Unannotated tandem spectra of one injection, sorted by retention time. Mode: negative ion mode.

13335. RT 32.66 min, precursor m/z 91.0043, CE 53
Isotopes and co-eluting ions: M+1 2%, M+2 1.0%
mz  I
54.6110  0.818
76.5340  1.000

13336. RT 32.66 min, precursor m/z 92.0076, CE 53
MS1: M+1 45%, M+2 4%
mz  I
54.2515  0.895
56.3599  0.999
70.8588  1.000

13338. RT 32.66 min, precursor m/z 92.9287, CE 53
mz  I
64.0068  0.335
65.0146  1.000
65.9987  0.478
92.9288  0.842

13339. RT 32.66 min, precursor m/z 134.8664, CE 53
mz  I
65.0143  0.084
91.9907  0.118
92.0261  0.160
99.9269  0.100
134.8668  1.000

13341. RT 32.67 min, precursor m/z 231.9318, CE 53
mz  I
56.0095  0.045
61.9884  1.000
76.0499  0.051
91.9927  0.107
99.9271  0.157
119.8691  0.054

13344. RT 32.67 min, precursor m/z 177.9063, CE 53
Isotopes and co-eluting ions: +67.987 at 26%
mz  I
52.9295  0.126
55.0137  0.130
61.9884  1.000
67.0886  0.141
91.9902  0.228
143.0829  0.151

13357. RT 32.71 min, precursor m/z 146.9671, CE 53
mz  I
61.9883  1.000

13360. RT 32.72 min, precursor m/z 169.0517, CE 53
mz  I
50.0563  0.339
79.9579  0.554
83.0144  1.000
85.0305  0.625
169.0521  0.692

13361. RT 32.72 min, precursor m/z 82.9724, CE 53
mz  I
50.8704  0.793
51.4903  0.902
52.5762  0.975
57.0088  0.914
61.5037  0.838
73.2229  1.000
75.7945  0.939
78.6999  0.942

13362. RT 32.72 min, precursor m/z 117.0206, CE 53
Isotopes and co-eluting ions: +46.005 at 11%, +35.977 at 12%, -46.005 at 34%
mz  I
73.0297  0.994
90.0106  0.180
99.9269  1.000
117.0213  0.280

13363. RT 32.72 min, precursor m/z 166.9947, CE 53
mz  I
65.2901  0.146
65.3165  0.123
68.9959  1.000
71.2116  0.115
72.4784  0.122
74.6044  0.137
81.0088  0.116
90.4337  0.112
119.9430  0.133
124.4153  0.130

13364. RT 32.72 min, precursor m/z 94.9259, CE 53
mz  I
54.6016  0.319
57.3537  0.334
57.3609  0.316
60.2072  0.313
60.4708  0.294
67.4158  0.303
92.3261  0.396
92.5514  0.326
94.9261  1.000

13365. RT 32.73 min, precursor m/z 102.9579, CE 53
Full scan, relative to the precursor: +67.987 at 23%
mz  I
59.0138  0.313
61.9883  1.000
67.0175  0.256
91.9918  0.606

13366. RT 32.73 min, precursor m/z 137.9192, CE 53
mz  I
54.0058  0.112
58.4687  0.117
61.7387  0.123
61.9883  1.000
63.5727  0.112
66.7304  0.142
91.9907  0.199
109.2988  0.139

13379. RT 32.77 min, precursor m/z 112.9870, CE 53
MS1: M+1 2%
mz  I
68.9959  1.000
112.9870  0.038

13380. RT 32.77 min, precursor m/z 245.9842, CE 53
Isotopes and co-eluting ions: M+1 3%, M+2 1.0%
mz  I
61.9883  1.000

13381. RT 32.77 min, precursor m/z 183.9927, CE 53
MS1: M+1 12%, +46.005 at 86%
mz  I
68.9959  1.000
69.9993  0.541
91.9922  0.034
112.9871  0.105
113.9904  0.222
137.9065  0.035
180.8475  0.038

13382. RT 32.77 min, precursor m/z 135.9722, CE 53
mz  I
50.9418  0.044
61.9883  1.000
65.0145  0.060
91.9914  0.103
115.1422  0.046
125.8348  0.051
135.9724  0.208

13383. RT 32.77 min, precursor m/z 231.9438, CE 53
mz  I
61.9883  1.000
77.9915  0.042
91.9927  0.081
99.9268  0.114
128.0682  0.043

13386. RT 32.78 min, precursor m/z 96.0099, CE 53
mz  I
50.0034  0.577
63.0705  0.118
68.0143  1.000
96.0103  0.276

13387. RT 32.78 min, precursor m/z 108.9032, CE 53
mz  I
58.5570  0.716
73.3497  1.000
89.5610  0.939

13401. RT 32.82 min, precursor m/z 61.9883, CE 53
mz  I
61.9883  1.000

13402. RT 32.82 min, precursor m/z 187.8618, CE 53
mz  I
61.9884  1.000
72.9749  0.046
141.8693  0.629
159.8804  0.396
187.8620  0.053

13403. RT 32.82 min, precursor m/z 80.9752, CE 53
mz  I
50.0400  1.000

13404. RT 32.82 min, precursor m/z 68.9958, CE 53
mz  I
55.5672  0.896
62.6050  1.000

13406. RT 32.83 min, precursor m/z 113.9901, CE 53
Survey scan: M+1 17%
mz  I
68.9960  1.000
69.9994  0.993
88.0602  0.328
91.9900  0.467
107.8490  0.293

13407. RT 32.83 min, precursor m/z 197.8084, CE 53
mz  I
61.9883  1.000
68.9958  0.201
91.9900  0.209
102.8780  0.195
160.8427  0.240
162.8406  0.533
197.8091  0.329

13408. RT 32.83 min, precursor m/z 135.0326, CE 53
mz  I
65.0145  0.762
91.9896  0.496
92.0263  1.000
99.9267  0.617
116.8428  0.298
135.0327  0.871

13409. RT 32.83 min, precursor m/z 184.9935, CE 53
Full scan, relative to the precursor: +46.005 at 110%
mz  I
68.9958  1.000
102.0831  0.125
102.9689  0.118
107.0461  0.133
114.9904  0.137

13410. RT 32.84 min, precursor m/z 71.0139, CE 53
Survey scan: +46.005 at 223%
mz  I
57.2661  0.119
71.0141  1.000

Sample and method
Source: Mus musculus
MS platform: Thermo Q Exactive Orbitrap
This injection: material: duodenum intestinal content; dose: 3 µg per mouse; treatment: intracerebroventricular leptin; time: 4 h after injection; treatment group: Leptin; chromatography: HILIC; Merck SeQuant ZIC-HILIC (150 x 2.1 mm, 5 µm)
Title: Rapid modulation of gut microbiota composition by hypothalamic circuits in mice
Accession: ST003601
